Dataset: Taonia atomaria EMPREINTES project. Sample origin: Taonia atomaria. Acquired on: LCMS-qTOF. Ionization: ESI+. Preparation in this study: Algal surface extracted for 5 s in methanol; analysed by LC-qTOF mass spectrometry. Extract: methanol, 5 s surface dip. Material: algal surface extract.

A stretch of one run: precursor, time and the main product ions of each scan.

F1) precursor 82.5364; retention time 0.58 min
**abundant (over 33%)** 71.029; 80.034
**less abundant (8 to 33%)** 81.033
**low abundance (up to 8%)** 58.998

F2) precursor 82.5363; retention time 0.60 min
**abundant (over 33%)** 80.035
**less abundant (8 to 33%)** 58.997; 71.029; 77.008; 78.032; 81.033
**low abundance (up to 8%)** 62.024; 69.026

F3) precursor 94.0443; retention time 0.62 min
**abundant (over 33%)** 71.029; 80.035
**less abundant (8 to 33%)** 58.998; 62.024; 72.028; 77.008; 81.033; 82.014
**low abundance (up to 8%)** 60.022; 69.027; 83.038; 89.040

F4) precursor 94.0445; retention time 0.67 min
**abundant (over 33%)** 71.029; 80.034; 89.040
**less abundant (8 to 33%)** 58.998; 77.009
**low abundance (up to 8%)** 78.034; 82.014; 83.038; 87.043

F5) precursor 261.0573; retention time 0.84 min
**abundant (over 33%)** 80.948; 205.068
**less abundant (8 to 33%)** 130.008; 137.029; 142.938; 164.921; 223.065; 241.032; 243.029; 259.045; 261.057
**low abundance (up to 8%)** 64.015; 148.018; 157.036; 175.044; 216.936; 220.973; 229.032

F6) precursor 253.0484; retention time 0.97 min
**abundant (over 33%)** 84.959; 101.009; 126.950; 130.008; 137.029; 144.961; 148.019; 167.014; 171.024; 175.044; 223.066; 230.951; 251.061
**less abundant (8 to 33%)** 158.026; 159.023; 177.035; 205.054; 212.966

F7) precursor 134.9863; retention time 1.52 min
**abundant (over 33%)** 56.965; 80.034
**less abundant (8 to 33%)** 71.029; 89.040; 92.043; 94.045; 116.967
**low abundance (up to 8%)** 72.027; 74.975; 81.033; 90.039; 92.984; 95.044; 97.007; 97.991; 102.014; 103.051; 118.034

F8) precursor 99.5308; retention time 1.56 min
**abundant (over 33%)** 97.007
**less abundant (8 to 33%)** 56.964; 60.044; 80.974
**low abundance (up to 8%)** 62.930; 70.066; 72.081

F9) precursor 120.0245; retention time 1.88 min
**abundant (over 33%)** 97.008
**less abundant (8 to 33%)** 56.965; 78.997; 88.023; 97.029; 102.013; 120.024
**low abundance (up to 8%)** 60.986; 95.019; 118.086

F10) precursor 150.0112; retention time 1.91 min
**abundant (over 33%)** 97.008; 122.020
**less abundant (8 to 33%)** 56.965; 78.997; 80.992; 87.004; 88.014; 88.982; 96.010; 99.004; 104.009; 113.964; 120.024; 125.003; 132.003; 150.014
**low abundance (up to 8%)** 97.029; 123.014

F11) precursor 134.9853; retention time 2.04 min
**abundant (over 33%)** 56.965; 80.035
**less abundant (8 to 33%)** 71.029; 81.033; 89.040; 94.045; 116.966
**low abundance (up to 8%)** 74.976; 78.030; 82.012; 90.039; 97.008; 98.956; 100.050; 103.051; 110.996

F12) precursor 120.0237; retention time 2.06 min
**abundant (over 33%)** 97.008
**less abundant (8 to 33%)** 56.965; 88.024; 97.029; 102.013; 120.024
**low abundance (up to 8%)** 60.987; 78.997; 84.960; 115.019; 118.087
